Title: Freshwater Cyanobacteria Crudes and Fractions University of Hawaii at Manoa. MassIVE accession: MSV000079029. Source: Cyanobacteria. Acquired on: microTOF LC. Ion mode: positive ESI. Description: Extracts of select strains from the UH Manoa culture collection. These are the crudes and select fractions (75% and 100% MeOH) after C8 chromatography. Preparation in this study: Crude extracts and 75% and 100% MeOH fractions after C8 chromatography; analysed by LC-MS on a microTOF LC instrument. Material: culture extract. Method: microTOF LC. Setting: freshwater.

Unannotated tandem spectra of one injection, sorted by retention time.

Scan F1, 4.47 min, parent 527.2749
203.0591 ... 5, 239.0431 ... 5, 247.0727 ... 5, 264.1200 ... 10, 265.0428 ... 5, 274.1378 ... 7, 279.1251 ... 6, 322.1085 ... 6, 327.0121 ... 5, 338.2072 ... 6, 365.1469 ... 5, 411.4778 ... 5, 425.7192 ... 6, 441.6888 ... 9, 462.6844 ... 6, 475.8300 ... 6, 524.2515 ... 6, 527.2739 ... 100

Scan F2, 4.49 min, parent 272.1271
139.0724 ... 35, 151.0463 ... 42, 193.0131 ... 42, 193.8997 ... 37, 194.9485 ... 84, 201.0295 ... 49, 207.9386 ... 53, 215.0954 ... 65, 221.1391 ... 49, 223.0962 ... 70, 234.9467 ... 53, 238.9150 ... 100, 251.2080 ... 35, 254.2176 ... 40, 260.1158 ... 49, 260.9080 ... 58, 263.1575 ... 37, 269.1056 ... 65

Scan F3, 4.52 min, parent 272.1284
159.0060 ... 49, 182.9632 ... 77, 194.9752 ... 49, 200.9301 ... 63, 201.0837 ... 63, 214.0029 ... 84, 214.0962 ... 100, 227.0938 ... 56, 233.0338 ... 93, 233.1177 ... 63, 233.1956 ... 58, 234.9022 ... 60, 235.1172 ... 100, 236.1152 ... 63, 238.0881 ... 56, 261.0625 ... 77, 264.1304 ... 72, 269.9219 ... 53

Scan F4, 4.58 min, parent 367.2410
234.9315 ... 7, 237.0672 ... 8, 259.8691 ... 7, 261.0419 ... 7, 275.0462 ... 8, 276.1731 ... 8, 278.0747 ... 7, 278.1382 ... 15, 281.1086 ... 11, 287.1868 ... 8, 293.0592 ... 19, 320.9312 ... 9, 323.1390 ... 8, 343.1723 ... 10, 346.3088 ... 8, 359.6711 ... 13, 365.2260 ... 25, 367.2422 ... 100

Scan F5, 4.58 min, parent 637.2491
224.9662 ... 14, 264.9750 ... 19, 282.9753 ... 28, 294.7765 ... 10, 300.9815 ... 22, 319.1950 ... 21, 325.1014 ... 11, 337.2148 ... 27, 355.2053 ... 23, 409.2480 ... 18, 410.8493 ... 11, 425.1538 ... 10, 428.8421 ... 12, 597.3371 ... 11, 619.2371 ... 96, 620.2346 ... 33, 621.2414 ... 22, 637.2458 ... 100

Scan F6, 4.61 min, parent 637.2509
240.9635 ... 4, 264.9696 ... 16, 282.9810 ... 23, 300.9843 ... 11, 319.1915 ... 6, 320.1863 ... 5, 337.2050 ... 15, 355.2105 ... 7, 357.0126 ... 4, 367.2450 ... 4, 393.2312 ... 4, 491.1826 ... 5, 559.2274 ... 5, 619.2404 ... 100, 620.2341 ... 25, 621.2349 ... 11, 635.2374 ... 8, 637.2504 ... 51

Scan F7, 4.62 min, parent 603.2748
223.0738 ... 14, 242.0089 ... 14, 246.0718 ... 18, 280.1867 ... 16, 296.8706 ... 15, 341.0577 ... 23, 359.1301 ... 15, 367.2450 ... 15, 377.2612 ... 100, 378.2633 ... 45, 400.4198 ... 14, 483.9572 ... 15, 490.7119 ... 19, 520.6009 ... 20, 522.1967 ... 14, 535.9645 ... 17, 543.2451 ... 16, 603.2822 ... 25

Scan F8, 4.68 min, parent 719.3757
227.0553 ... 6, 247.0742 ... 8, 287.2408 ... 5, 316.1415 ... 5, 367.1670 ... 6, 412.1246 ... 5, 446.2285 ... 6, 470.7405 ... 5, 555.3040 ... 8, 557.3254 ... 11, 558.3447 ... 8, 581.1672 ... 5, 659.2274 ... 7, 710.8460 ... 6, 715.3582 ... 5, 716.9317 ... 6, 717.3638 ... 58, 719.3749 ... 100

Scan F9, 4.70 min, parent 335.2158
179.1123 ... 19, 183.0063 ... 16, 223.0676 ... 18, 257.8692 ... 38, 258.8959 ... 36, 261.1758 ... 24, 276.9107 ... 44, 284.0411 ... 19, 294.9127 ... 43, 312.9352 ... 23, 313.9579 ... 26, 314.2064 ... 16, 314.9186 ... 16, 317.1980 ... 24, 322.1772 ... 20, 325.1703 ... 20, 333.1705 ... 36, 335.2171 ... 100

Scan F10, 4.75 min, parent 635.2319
246.9604 ... 5, 264.9668 ... 6, 282.9797 ... 4, 300.9904 ... 2, 307.1700 ... 3, 335.1876 ... 5, 336.1936 ... 6, 353.1985 ... 24, 354.1992 ... 4, 357.0143 ... 4, 371.2058 ... 23, 372.1998 ... 3, 409.2297 ... 4, 507.1857 ... 3, 617.2291 ... 4, 619.2436 ... 11, 620.2246 ... 3, 635.2343 ... 100

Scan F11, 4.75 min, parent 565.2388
228.9846 ... 9, 246.9891 ... 8, 319.1899 ... 6, 337.2002 ... 31, 353.1856 ... 12, 355.2090 ... 9, 412.2151 ... 7, 420.0171 ... 6, 444.6544 ... 6, 455.1833 ... 30, 473.1920 ... 100, 474.1810 ... 10, 484.4482 ... 7, 491.2025 ... 22, 492.2001 ... 7, 505.4071 ... 7, 562.3434 ... 8, 565.2340 ... 16

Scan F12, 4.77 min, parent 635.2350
264.9677 ... 7, 282.9792 ... 5, 300.9845 ... 7, 335.1907 ... 10, 337.1942 ... 3, 353.1962 ... 19, 354.1965 ... 5, 371.2054 ... 16, 372.2166 ... 5, 409.2168 ... 3, 507.1947 ... 4, 525.1729 ... 4, 533.1995 ... 3, 575.2115 ... 2, 606.1877 ... 2, 617.2277 ... 5, 619.2309 ... 3, 635.2361 ... 100

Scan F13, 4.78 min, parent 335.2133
197.1262 ... 14, 206.0952 ... 13, 223.0962 ... 20, 232.0775 ... 24, 233.1080 ... 25, 252.1282 ... 18, 258.9167 ... 17, 279.0462 ... 18, 290.8932 ... 16, 292.9298 ... 13, 293.0498 ... 22, 293.1371 ... 29, 294.9164 ... 35, 295.9029 ... 16, 313.9240 ... 21, 317.1965 ... 14, 333.1975 ... 49, 335.2181 ... 100

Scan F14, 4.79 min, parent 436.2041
220.0315 ... 28, 225.0494 ... 28, 245.0679 ... 85, 259.0477 ... 37, 272.1234 ... 67, 303.1272 ... 26, 304.0968 ... 100, 307.1574 ... 78, 315.1636 ... 33, 325.1628 ... 99, 326.1652 ... 32, 331.2180 ... 29, 343.1885 ... 78, 344.1486 ... 76, 357.1723 ... 28, 369.1939 ... 27, 425.4957 ... 29, 427.8658 ... 27

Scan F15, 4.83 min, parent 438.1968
223.0775 ... 18, 227.0585 ... 43, 228.0634 ... 21, 232.0778 ... 20, 241.0752 ... 15, 245.0707 ... 35, 263.0938 ... 13, 272.1172 ... 28, 283.2391 ... 15, 301.1031 ... 13, 304.0993 ... 100, 307.1534 ... 33, 325.1724 ... 28, 343.1766 ... 29, 344.1507 ... 57, 344.6515 ... 16, 345.1659 ... 21, 369.2021 ... 13

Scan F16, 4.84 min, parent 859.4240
258.2480 ... 6, 332.8477 ... 6, 405.1444 ... 7, 421.1414 ... 6, 463.1507 ... 6, 509.7155 ... 6, 568.6951 ... 8, 569.8053 ... 6, 586.9443 ... 6, 587.3768 ... 6, 591.2188 ... 15, 592.2152 ... 8, 593.2932 ... 7, 671.3218 ... 11, 698.3704 ... 10, 855.5024 ... 13, 857.4885 ... 12, 859.4263 ... 100

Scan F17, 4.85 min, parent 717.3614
253.9128 ... 11, 310.1518 ... 11, 431.1156 ... 19, 467.2755 ... 13, 480.4996 ... 13, 489.2480 ... 12, 503.1883 ... 12, 531.9580 ... 12, 538.6982 ... 12, 555.3024 ... 35, 563.5836 ... 11, 605.7876 ... 14, 607.1994 ... 11, 635.2383 ... 24, 713.3557 ... 13, 714.3698 ... 12, 715.3812 ... 22, 717.3589 ... 100

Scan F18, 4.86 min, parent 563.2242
210.9627 ... 18, 335.1851 ... 28, 353.1939 ... 40, 355.1597 ... 9, 371.2084 ... 16, 372.2117 ... 9, 450.6833 ... 9, 455.1848 ... 9, 471.1746 ... 35, 472.1743 ... 18, 473.1904 ... 21, 477.1519 ... 9, 489.1857 ... 100, 490.1901 ... 30, 491.1964 ... 13, 507.1992 ... 26, 508.1978 ... 9, 563.2199 ... 35

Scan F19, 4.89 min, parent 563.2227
228.9760 ... 9, 335.1818 ... 36, 353.1934 ... 28, 354.1959 ... 13, 371.2029 ... 38, 372.2028 ... 10, 427.7999 ... 8, 430.8377 ... 12, 462.2133 ... 8, 471.1818 ... 40, 472.1741 ... 15, 478.2247 ... 8, 489.1863 ... 100, 490.1918 ... 46, 491.1941 ... 15, 507.1923 ... 35, 508.1913 ... 11, 563.2230 ... 23

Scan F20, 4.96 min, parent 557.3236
191.0345 ... 8, 214.0682 ... 6, 250.1079 ... 8, 270.0999 ... 7, 278.1312 ... 6, 323.1195 ... 6, 324.6533 ... 6, 333.1036 ... 8, 339.1222 ... 7, 403.7560 ... 7, 416.0680 ... 8, 421.6779 ... 6, 432.9308 ... 6, 493.7101 ... 7, 543.2499 ... 10, 554.2908 ... 6, 555.3057 ... 17, 557.3265 ... 100

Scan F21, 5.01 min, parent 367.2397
181.0541 ... 7, 193.9441 ... 6, 197.0546 ... 7, 204.0777 ... 6, 205.9122 ... 6, 224.9088 ... 7, 232.0639 ... 9, 254.8583 ... 6, 255.1128 ... 12, 263.9129 ... 7, 278.1418 ... 7, 298.8839 ... 6, 329.8771 ... 7, 333.2083 ... 6, 345.2064 ... 10, 365.1347 ... 7, 365.2223 ... 6, 367.2422 ... 100

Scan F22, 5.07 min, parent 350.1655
201.1018 ... 20, 213.0393 ... 30, 223.2009 ... 20, 231.0531 ... 57, 232.0628 ... 22, 235.0963 ... 23, 249.0606 ... 35, 249.1512 ... 21, 259.0990 ... 24, 277.8655 ... 24, 307.1527 ... 99, 309.1647 ... 23, 325.1601 ... 77, 326.1746 ... 37, 328.2121 ... 27, 330.3868 ... 22, 343.1742 ... 100, 344.1746 ... 57

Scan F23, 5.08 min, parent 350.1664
139.0047 ... 15, 209.0339 ... 16, 213.0448 ... 46, 214.0496 ... 24, 231.0554 ... 43, 251.0565 ... 25, 263.1226 ... 20, 269.1431 ... 15, 270.9177 ... 22, 272.1296 ... 42, 273.1019 ... 23, 307.1555 ... 45, 311.0618 ... 22, 325.1700 ... 61, 326.1648 ... 22, 343.1784 ... 100, 344.1848 ... 21, 348.2570 ... 20

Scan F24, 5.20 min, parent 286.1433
145.1050 ... 19, 195.0642 ... 15, 205.1144 ... 30, 206.8921 ... 14, 208.0490 ... 14, 210.9552 ... 14, 213.1180 ... 18, 214.1208 ... 41, 231.0964 ... 13, 237.0806 ... 33, 241.2163 ... 14, 250.1281 ... 18, 255.0924 ... 14, 271.0856 ... 15, 273.1044 ... 20, 276.7615 ... 13, 279.2227 ... 14, 286.1421 ... 100

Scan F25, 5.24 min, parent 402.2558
231.0835 ... 13, 275.8503 ... 11, 305.0649 ... 9, 309.0862 ... 10, 311.3092 ... 11, 322.0856 ... 9, 324.8371 ... 11, 327.1735 ... 9, 335.1849 ... 12, 336.1353 ... 9, 337.1763 ... 11, 337.8907 ... 9, 353.1993 ... 12, 356.2848 ... 9, 359.8915 ... 9, 400.1740 ... 10, 400.2596 ... 13, 402.2546 ... 100

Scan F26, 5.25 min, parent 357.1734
209.0515 ... 8, 227.0608 ... 43, 228.0587 ... 10, 245.0689 ... 49, 257.1046 ... 9, 263.0870 ... 58, 269.1296 ... 8, 270.1149 ... 8, 272.1253 ... 38, 301.0971 ... 13, 307.1567 ... 55, 308.1567 ... 20, 325.1679 ... 69, 326.1708 ... 9, 343.1765 ... 100, 344.1770 ... 22, 345.1709 ... 9, 348.1771 ... 9

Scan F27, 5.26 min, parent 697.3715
258.2378 ... 2, 291.1938 ... 2, 292.1839 ... 2, 357.1758 ... 2, 381.0293 ... 2, 394.1812 ... 2, 429.1623 ... 12, 430.1711 ... 4, 431.1575 ... 2, 509.2639 ... 20, 510.2661 ... 5, 511.2774 ... 2, 535.3040 ... 3, 550.3003 ... 2, 585.7557 ... 2, 608.7330 ... 2, 617.3980 ... 2, 697.3716 ... 100

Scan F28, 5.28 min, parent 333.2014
196.9115 ... 4, 224.0875 ... 5, 235.0976 ... 4, 242.9321 ... 4, 244.8833 ... 6, 254.1465 ... 4, 255.0110 ... 4, 255.9687 ... 6, 260.9183 ... 6, 264.8353 ... 4, 273.1100 ... 6, 276.8953 ... 5, 278.9716 ... 5, 290.0892 ... 4, 312.9196 ... 4, 317.2873 ... 4, 331.0475 ... 4, 333.2009 ... 100

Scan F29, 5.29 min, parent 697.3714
313.2918 ... 3, 347.2228 ... 5, 354.1943 ... 3, 362.1686 ... 3, 412.6942 ... 3, 429.1736 ... 13, 430.1655 ... 4, 467.5235 ... 3, 478.5175 ... 3, 509.2633 ... 17, 543.2350 ... 3, 548.0745 ... 3, 590.2538 ... 3, 614.1503 ... 3, 620.7288 ... 3, 642.3382 ... 3, 695.3577 ... 3, 697.3728 ... 100

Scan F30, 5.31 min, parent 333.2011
157.1387 ... 8, 159.0543 ... 6, 183.0322 ... 5, 187.0817 ... 5, 217.0725 ... 5, 240.0791 ... 8, 256.8466 ... 10, 265.1259 ... 6, 270.1143 ... 8, 281.8858 ... 18, 290.8932 ... 12, 292.9407 ... 7, 294.9207 ... 5, 297.9039 ... 7, 303.0830 ... 17, 312.9083 ... 6, 331.1799 ... 6, 333.2010 ... 100

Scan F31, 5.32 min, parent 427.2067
164.0204 ... 6, 219.0964 ... 6, 233.0301 ... 6, 239.0924 ... 9, 275.2048 ... 6, 298.6856 ... 6, 300.0753 ... 8, 306.8266 ... 6, 309.1700 ... 6, 316.1808 ... 7, 331.1567 ... 7, 332.9059 ... 6, 346.2020 ... 6, 356.0803 ... 6, 371.6531 ... 7, 376.7733 ... 6, 424.2885 ... 6, 427.2030 ... 100

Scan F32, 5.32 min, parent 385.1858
187.0642 ... 23, 210.1043 ... 20, 215.0580 ... 20, 221.0488 ... 22, 257.1020 ... 27, 268.1271 ... 20, 283.0840 ... 41, 293.1589 ... 21, 295.1535 ... 25, 297.1013 ... 26, 301.0959 ... 100, 304.0526 ... 28, 319.0983 ... 21, 325.1703 ... 39, 341.1089 ... 20, 343.1797 ... 50, 347.1159 ... 21, 357.1138 ... 30

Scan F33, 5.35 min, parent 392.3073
221.1581 ... 17, 251.9258 ... 22, 253.0501 ... 13, 273.0728 ... 14, 292.8862 ... 14, 293.0607 ... 17, 296.1132 ... 18, 305.0538 ... 16, 307.0052 ... 15, 318.9928 ... 18, 320.0297 ... 14, 336.8837 ... 16, 337.0008 ... 18, 347.6743 ... 16, 377.0703 ... 14, 389.1854 ... 16, 390.2961 ... 24, 392.3099 ... 100

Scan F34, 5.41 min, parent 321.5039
189.1274 ... 46, 192.1020 ... 63, 203.0682 ... 56, 226.0763 ... 51, 247.0827 ... 46, 250.1079 ... 53, 253.9128 ... 42, 256.8772 ... 68, 276.2649 ... 100, 277.2631 ... 77, 279.9414 ... 61, 281.2440 ... 47, 296.1242 ... 40, 296.8706 ... 61, 299.9097 ... 54, 303.1085 ... 44, 310.0620 ... 53, 318.1850 ... 44

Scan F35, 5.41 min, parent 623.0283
267.9446 ... 10, 269.9421 ... 12, 289.9439 ... 14, 331.9487 ... 20, 351.9559 ... 17, 352.9517 ... 10, 393.9610 ... 27, 395.9702 ... 10, 413.9742 ... 15, 415.9658 ... 23, 455.9773 ... 24, 475.9908 ... 32, 477.9919 ... 16, 540.0013 ... 78, 540.9882 ... 11, 558.0073 ... 35, 602.0123 ... 10, 623.0248 ... 100

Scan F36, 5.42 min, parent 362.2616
211.1003 ... 6, 219.0533 ... 5, 224.0779 ... 6, 230.0910 ... 7, 245.0728 ... 6, 251.0363 ... 6, 259.0785 ... 7, 261.1449 ... 5, 263.9439 ... 6, 264.9598 ... 6, 267.1329 ... 5, 272.1256 ... 11, 272.8833 ... 5, 273.1291 ... 7, 293.8425 ... 7, 302.1992 ... 5, 305.2208 ... 5, 362.2605 ... 100

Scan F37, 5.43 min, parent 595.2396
182.9977 ... 5, 210.0951 ... 4, 228.9486 ... 4, 246.9499 ... 4, 264.9686 ... 9, 282.9763 ... 15, 293.1044 ... 4, 295.1844 ... 5, 300.9904 ... 21, 313.2000 ... 6, 314.2066 ... 6, 331.2149 ... 15, 375.0331 ... 8, 387.2316 ... 5, 402.1820 ... 5, 436.2131 ... 5, 445.1385 ... 4, 595.2375 ... 100

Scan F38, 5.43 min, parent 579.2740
184.0166 ... 6, 233.0496 ... 6, 249.0067 ... 11, 333.2454 ... 8, 341.0560 ... 9, 342.0339 ... 6, 353.2636 ... 100, 354.2698 ... 15, 355.2560 ... 8, 381.1537 ... 9, 395.2565 ... 8, 415.0730 ... 6, 430.7583 ... 6, 439.2672 ... 7, 475.2184 ... 6, 489.3290 ... 6, 577.3827 ... 7, 579.2759 ... 21

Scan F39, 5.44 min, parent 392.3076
196.9056 ... 18, 248.0858 ... 36, 249.0908 ... 16, 278.1737 ... 16, 293.1639 ... 20, 294.1967 ... 19, 309.1710 ... 19, 321.0568 ... 22, 325.1451 ... 18, 328.0273 ... 16, 334.9281 ... 18, 343.1605 ... 20, 344.1177 ... 16, 348.1737 ... 16, 373.9698 ... 19, 381.2658 ... 17, 390.2935 ... 21, 392.3053 ... 100

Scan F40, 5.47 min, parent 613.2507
233.0107 ... 11, 240.9660 ... 16, 264.9637 ... 28, 275.1625 ... 10, 287.0788 ... 11, 295.1925 ... 17, 300.9896 ... 18, 313.2715 ... 21, 331.2082 ... 17, 415.8080 ... 14, 475.3200 ... 14, 514.7506 ... 10, 517.7197 ... 11, 535.2269 ... 11, 595.2426 ... 100, 596.2415 ... 34, 597.2672 ... 12, 613.2479 ... 38

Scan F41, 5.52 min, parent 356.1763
118.9392 ... 12, 193.0751 ... 11, 233.0691 ... 11, 237.0859 ... 11, 237.1546 ... 12, 243.0956 ... 11, 249.1326 ... 11, 261.0931 ... 15, 263.0954 ... 18, 274.9933 ... 13, 280.0480 ... 13, 291.1650 ... 11, 296.2942 ... 100, 301.1695 ... 11, 311.9055 ... 13, 327.1643 ... 14, 339.2630 ... 11, 347.1784 ... 13

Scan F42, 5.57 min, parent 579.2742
230.9898 ... 4, 249.0039 ... 6, 341.0461 ... 10, 353.2630 ... 100, 354.2642 ... 20, 355.2680 ... 4, 395.2772 ... 3, 481.3061 ... 5, 579.2746 ... 25

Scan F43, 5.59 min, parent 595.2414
201.0093 ... 3, 264.9691 ... 16, 282.9781 ... 18, 295.1942 ... 4, 296.1937 ... 2, 300.9903 ... 13, 301.9956 ... 2, 313.2036 ... 4, 331.2119 ... 11, 349.2206 ... 2, 357.0108 ... 3, 369.2264 ... 3, 375.0277 ... 5, 387.2353 ... 3, 535.2166 ... 4, 559.2082 ... 2, 577.2257 ... 3, 595.2396 ... 100

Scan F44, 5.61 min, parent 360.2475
155.1078 ... 3, 187.0730 ... 3, 213.0342 ... 3, 234.0822 ... 4, 239.1220 ... 3, 239.2304 ... 4, 241.0777 ... 3, 258.1009 ... 3, 264.9702 ... 6, 271.9259 ... 4, 281.8430 ... 4, 296.1299 ... 4, 297.2841 ... 3, 299.1537 ... 6, 300.9814 ... 4, 331.2099 ... 4, 357.3083 ... 4, 360.2489 ... 100

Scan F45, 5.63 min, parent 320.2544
189.0398 ... 25, 203.0228 ... 9, 234.0042 ... 18, 237.0671 ... 12, 243.0016 ... 14, 259.2632 ... 16, 263.1962 ... 16, 264.9702 ... 13, 266.1440 ... 16, 274.2539 ... 11, 276.9524 ... 9, 283.0858 ... 9, 299.1484 ... 9, 302.1327 ... 12, 302.2352 ... 9, 303.0974 ... 10, 309.1647 ... 11, 320.2542 ... 100

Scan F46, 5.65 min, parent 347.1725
191.0202 ... 8, 203.0237 ... 11, 217.0374 ... 7, 219.0502 ... 22, 228.0585 ... 28, 233.0348 ... 10, 261.0276 ... 8, 266.1450 ... 78, 275.1490 ... 50, 279.0383 ... 7, 293.0505 ... 100, 295.1926 ... 12, 311.0634 ... 44, 313.2020 ... 28, 331.2131 ... 20, 332.2159 ... 8, 338.1593 ... 14, 347.1712 ... 68

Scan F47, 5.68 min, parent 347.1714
217.0364 ... 16, 219.0520 ... 29, 228.0590 ... 54, 237.0409 ... 18, 266.1437 ... 61, 275.0420 ... 13, 275.1504 ... 21, 279.0374 ... 11, 293.0491 ... 100, 294.0495 ... 10, 295.1917 ... 15, 307.1566 ... 13, 311.0629 ... 63, 313.2009 ... 17, 331.2124 ... 24, 338.6654 ... 11, 343.1740 ... 13, 347.1712 ... 60

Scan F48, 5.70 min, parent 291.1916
191.0433 ... 12, 196.1429 ... 13, 211.0571 ... 12, 216.9128 ... 19, 224.1161 ... 9, 233.0399 ... 7, 238.9347 ... 4, 252.1383 ... 8, 255.8871 ... 18, 256.9998 ... 8, 271.9259 ... 4, 288.1599 ... 9, 291.1889 ... 100

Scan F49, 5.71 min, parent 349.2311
199.0461 ... 7, 209.0616 ... 9, 219.0454 ... 16, 266.1336 ... 7, 272.8833 ... 11, 277.8549 ... 7, 283.0965 ... 9, 288.1166 ... 7, 292.0359 ... 7, 292.1230 ... 7, 293.0573 ... 9, 311.0633 ... 23, 325.1625 ... 7, 340.1324 ... 7, 343.1696 ... 17, 347.1771 ... 14, 347.6743 ... 7, 349.2318 ... 100

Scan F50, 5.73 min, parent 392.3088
201.0928 ... 4, 214.0775 ... 3, 245.0567 ... 5, 253.1110 ... 4, 263.1161 ... 6, 279.2166 ... 3, 289.1237 ... 3, 290.9040 ... 4, 308.8957 ... 5, 309.9834 ... 5, 312.0970 ... 3, 325.1631 ... 9, 334.8510 ... 4, 337.2114 ... 3, 339.1691 ... 3, 343.1682 ... 5, 390.2958 ... 56, 392.3067 ... 100

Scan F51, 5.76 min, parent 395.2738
211.0756 ... 4, 256.1523 ... 4, 263.0644 ... 5, 283.0000 ... 4, 293.1808 ... 4, 311.1113 ... 4, 312.1273 ... 5, 314.1273 ... 4, 314.6585 ... 4, 319.1522 ... 5, 321.1482 ... 4, 331.2099 ... 4, 332.7663 ... 4, 351.2014 ... 4, 377.9497 ... 5, 392.3094 ... 70, 393.3047 ... 29, 395.2730 ... 100

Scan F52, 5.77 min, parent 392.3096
190.1281 ... 4, 202.0068 ... 4, 238.1373 ... 6, 244.0965 ... 5, 252.0978 ... 5, 271.1696 ... 4, 271.2850 ... 4, 275.9138 ... 4, 299.7772 ... 4, 313.2015 ... 5, 348.0310 ... 5, 358.0075 ... 5, 362.1807 ... 4, 368.1740 ... 4, 374.9566 ... 4, 389.2482 ... 5, 390.2918 ... 26, 392.3087 ... 100

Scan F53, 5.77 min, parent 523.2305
227.0553 ... 37, 299.1099 ... 45, 301.0941 ... 47, 312.0991 ... 37, 316.1189 ... 52, 321.0797 ... 48, 330.0722 ... 67, 338.2657 ... 39, 346.9191 ... 37, 363.6501 ... 35, 364.8911 ... 37, 376.1953 ... 35, 399.1452 ... 37, 431.1772 ... 55, 449.1984 ... 100, 467.2062 ... 43, 485.3465 ... 39, 521.2980 ... 41

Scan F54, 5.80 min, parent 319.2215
225.0335 ... 62, 230.9911 ... 42, 232.1358 ... 66, 234.8924 ... 32, 240.0099 ... 32, 254.0245 ... 50, 259.0785 ... 38, 265.9984 ... 50, 277.1646 ... 80, 278.9416 ... 40, 279.1740 ... 52, 284.9443 ... 46, 290.7084 ... 100, 290.8932 ... 42, 295.1158 ... 36, 298.3111 ... 46, 303.1250 ... 58, 317.2192 ... 54

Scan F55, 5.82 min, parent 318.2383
196.9115 ... 11, 222.1261 ... 16, 230.0508 ... 13, 230.9427 ... 10, 232.9328 ... 14, 243.0016 ... 8, 245.0477 ... 9, 259.9616 ... 11, 260.8977 ... 9, 283.1501 ... 14, 284.1808 ... 9, 286.9384 ... 13, 291.1215 ... 16, 294.9188 ... 10, 302.8422 ... 8, 310.9156 ... 12, 315.9149 ... 8, 318.2389 ... 100

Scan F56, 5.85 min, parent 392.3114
183.0372 ... 2, 202.0249 ... 2, 232.9328 ... 3, 241.1074 ... 3, 269.9157 ... 2, 273.2835 ... 2, 274.0745 ... 2, 291.1868 ... 2, 315.8582 ... 2, 333.1306 ... 2, 334.1515 ... 2, 340.0560 ... 2, 340.1794 ... 2, 350.6760 ... 2, 359.9520 ... 2, 374.2946 ... 3, 390.2916 ... 12, 392.3083 ... 100

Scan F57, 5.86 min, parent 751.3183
231.0516 ... 8, 249.0639 ... 7, 264.9678 ... 6, 282.9783 ... 15, 300.9882 ... 13, 313.2645 ... 12, 331.2056 ... 6, 525.3090 ... 14, 526.2875 ... 6, 526.3933 ... 7, 577.2353 ... 18, 578.2292 ... 5, 586.4404 ... 7, 588.4329 ... 6, 595.2379 ... 19, 748.4761 ... 7, 749.3934 ... 8, 751.3198 ... 100

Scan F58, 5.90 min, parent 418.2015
199.0315 ... 20, 200.0491 ... 15, 209.0555 ... 27, 217.0428 ... 35, 235.0430 ... 25, 266.1403 ... 22, 275.1502 ... 25, 279.0396 ... 15, 281.0812 ... 15, 290.0856 ... 19, 313.2725 ... 26, 337.1733 ... 25, 338.1680 ... 55, 338.6642 ... 24, 339.1627 ... 15, 347.1707 ... 100, 347.6718 ... 35, 418.2017 ... 26

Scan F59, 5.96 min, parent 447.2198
211.0625 ... 62, 228.0553 ... 31, 229.0743 ... 40, 231.0896 ... 39, 247.0796 ... 67, 257.0705 ... 40, 266.1472 ... 32, 275.0803 ... 100, 276.0767 ... 36, 279.0518 ... 29, 297.1120 ... 76, 313.2723 ... 59, 321.0402 ... 30, 338.1682 ... 39, 347.1719 ... 78, 347.6742 ... 34, 348.1722 ... 35, 357.6819 ... 28

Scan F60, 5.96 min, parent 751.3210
231.0561 ... 6, 245.0728 ... 6, 249.0614 ... 7, 282.9808 ... 8, 287.0876 ... 8, 300.9940 ... 9, 305.0872 ... 6, 313.2690 ... 12, 495.0826 ... 7, 523.3528 ... 100, 524.3585 ... 24, 525.3342 ... 9, 577.2280 ... 20, 578.2331 ... 7, 595.2371 ... 13, 748.4595 ... 7, 749.3618 ... 21, 751.3175 ... 91

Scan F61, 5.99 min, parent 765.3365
227.0578 ... 10, 245.0689 ... 8, 264.9696 ... 8, 282.9807 ... 7, 300.9878 ... 10, 313.2751 ... 8, 393.2578 ... 48, 394.2658 ... 5, 509.0893 ... 7, 539.3186 ... 9, 540.3169 ... 7, 577.2349 ... 27, 578.2358 ... 10, 591.4873 ... 7, 595.2390 ... 11, 600.4331 ... 6, 763.3264 ... 5, 765.3340 ... 100

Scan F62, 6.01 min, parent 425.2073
195.0333 ... 26, 213.0435 ... 73, 231.0546 ... 100, 232.0507 ... 20, 249.0637 ... 59, 253.2124 ... 18, 261.0277 ... 24, 269.0847 ... 18, 287.0814 ... 36, 297.0836 ... 24, 305.0986 ... 29, 306.0860 ... 28, 313.2755 ... 61, 322.0398 ... 20, 331.2142 ... 26, 339.1691 ... 25, 347.1708 ... 80, 347.6638 ... 29

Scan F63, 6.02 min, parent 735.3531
240.1598 ... 5, 271.1141 ... 10, 313.2740 ... 8, 314.1945 ... 4, 314.2647 ... 4, 362.2637 ... 4, 393.2582 ... 16, 497.1212 ... 5, 509.3362 ... 100, 510.3447 ... 23, 511.3376 ... 5, 560.3799 ... 3, 570.4248 ... 6, 571.4417 ... 5, 577.2299 ... 5, 637.3813 ... 3, 717.3297 ... 3, 735.3514 ... 10

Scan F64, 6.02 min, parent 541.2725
188.0245 ... 4, 256.1319 ... 4, 296.0913 ... 4, 301.1086 ... 4, 313.2710 ... 5, 384.8214 ... 5, 390.1920 ... 4, 394.1938 ... 5, 400.1774 ... 4, 412.1475 ... 4, 414.0939 ... 5, 421.1544 ... 4, 425.2514 ... 6, 427.2199 ... 4, 492.2381 ... 4, 513.6231 ... 4, 538.3284 ... 8, 541.2766 ... 100

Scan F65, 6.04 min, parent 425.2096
195.0320 ... 17, 213.0424 ... 77, 214.0478 ... 9, 228.0579 ... 10, 231.0535 ... 100, 239.2352 ... 11, 249.0659 ... 43, 261.0245 ... 13, 293.0569 ... 9, 297.0901 ... 70, 313.2737 ... 27, 321.0435 ... 13, 338.1658 ... 38, 338.6711 ... 13, 344.1840 ... 11, 347.1719 ... 68, 347.6729 ... 13, 425.2057 ... 11

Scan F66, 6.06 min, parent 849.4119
231.0493 ... 7, 264.9645 ... 7, 313.2721 ... 19, 328.0899 ... 6, 417.1656 ... 6, 431.1226 ... 6, 491.3616 ... 6, 507.3186 ... 5, 577.2408 ... 8, 585.7402 ... 5, 593.1721 ... 18, 594.1855 ... 6, 687.3514 ... 14, 720.3782 ... 5, 765.3524 ... 7, 787.2985 ... 5, 847.4615 ... 31, 849.4133 ... 100

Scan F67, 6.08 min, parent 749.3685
285.1252 ... 5, 313.2727 ... 9, 446.1988 ... 3, 493.1151 ... 3, 505.3466 ... 3, 511.1428 ... 7, 521.3353 ... 8, 523.3538 ... 100, 524.3583 ... 29, 525.3497 ... 5, 577.2264 ... 6, 579.2684 ... 4, 584.4501 ... 8, 585.4532 ... 9, 586.4504 ... 3, 746.5034 ... 5, 747.4940 ... 3, 749.3691 ... 20

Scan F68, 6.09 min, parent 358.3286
171.0245 ... 13, 217.0349 ... 16, 217.8997 ... 16, 227.8917 ... 21, 245.0529 ... 12, 246.9825 ... 12, 250.1180 ... 16, 255.1535 ... 20, 266.9557 ... 13, 268.1444 ... 17, 273.1255 ... 16, 283.0858 ... 16, 309.8936 ... 17, 317.1511 ... 16, 341.1207 ... 18, 343.1723 ... 13, 349.1497 ... 18, 358.3305 ... 100

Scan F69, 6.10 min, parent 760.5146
217.0349 ... 4, 245.0644 ... 7, 264.9676 ... 6, 300.9894 ... 7, 313.2717 ... 13, 331.2215 ... 4, 392.3064 ... 5, 404.2812 ... 4, 535.3580 ... 18, 536.3571 ... 13, 577.2357 ... 14, 591.4915 ... 5, 595.2349 ... 4, 598.4633 ... 24, 599.4706 ... 14, 702.4683 ... 5, 757.3475 ... 5, 760.5129 ... 100

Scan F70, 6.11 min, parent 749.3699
211.0944 ... 9, 285.1289 ... 9, 313.2699 ... 11, 353.2587 ... 4, 493.1267 ... 7, 511.1313 ... 7, 521.3346 ... 6, 523.3548 ... 100, 524.3573 ... 36, 525.3585 ... 6, 584.4503 ... 8, 585.4449 ... 6, 746.4988 ... 7, 749.3695 ... 26

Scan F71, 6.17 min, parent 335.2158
174.0303 ... 15, 214.0495 ... 15, 225.1001 ... 12, 252.0472 ... 14, 253.8925 ... 17, 258.9041 ... 12, 260.0746 ... 16, 272.1256 ... 12, 273.1466 ... 24, 276.8994 ... 16, 279.0355 ... 12, 310.2977 ... 14, 314.1838 ... 14, 314.2968 ... 12, 319.1978 ... 17, 325.1818 ... 19, 331.2099 ... 17, 335.2157 ... 100

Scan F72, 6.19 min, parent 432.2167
209.0473 ... 37, 219.0509 ... 10, 223.0725 ... 13, 227.0579 ... 100, 232.0825 ... 18, 245.0687 ... 88, 246.0759 ... 13, 261.0267 ... 20, 263.0816 ... 62, 266.1495 ... 10, 301.0925 ... 10, 304.0994 ... 47, 313.2696 ... 35, 331.2144 ... 14, 338.1642 ... 26, 347.1662 ... 30, 347.6803 ... 12, 351.6914 ... 12

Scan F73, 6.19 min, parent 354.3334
183.0235 ... 20, 188.9258 ... 15, 219.0492 ... 15, 247.2130 ... 15, 251.0463 ... 15, 251.1272 ... 16, 255.1545 ... 19, 256.0911 ... 21, 257.0407 ... 16, 263.0127 ... 22, 279.8987 ... 23, 330.1203 ... 16, 332.2552 ... 18, 333.1850 ... 15, 335.2127 ... 18, 351.2461 ... 73, 352.2463 ... 15, 354.3311 ... 100

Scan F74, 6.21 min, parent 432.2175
209.0502 ... 36, 223.0729 ... 18, 227.0583 ... 85, 228.0607 ... 18, 232.0770 ... 14, 245.0695 ... 100, 246.0676 ... 10, 263.0802 ... 65, 264.0820 ... 16, 266.1468 ... 12, 304.0988 ... 73, 313.1019 ... 15, 313.2696 ... 28, 321.0446 ... 10, 338.1690 ... 24, 347.1700 ... 48, 347.6697 ... 25, 432.2163 ... 13
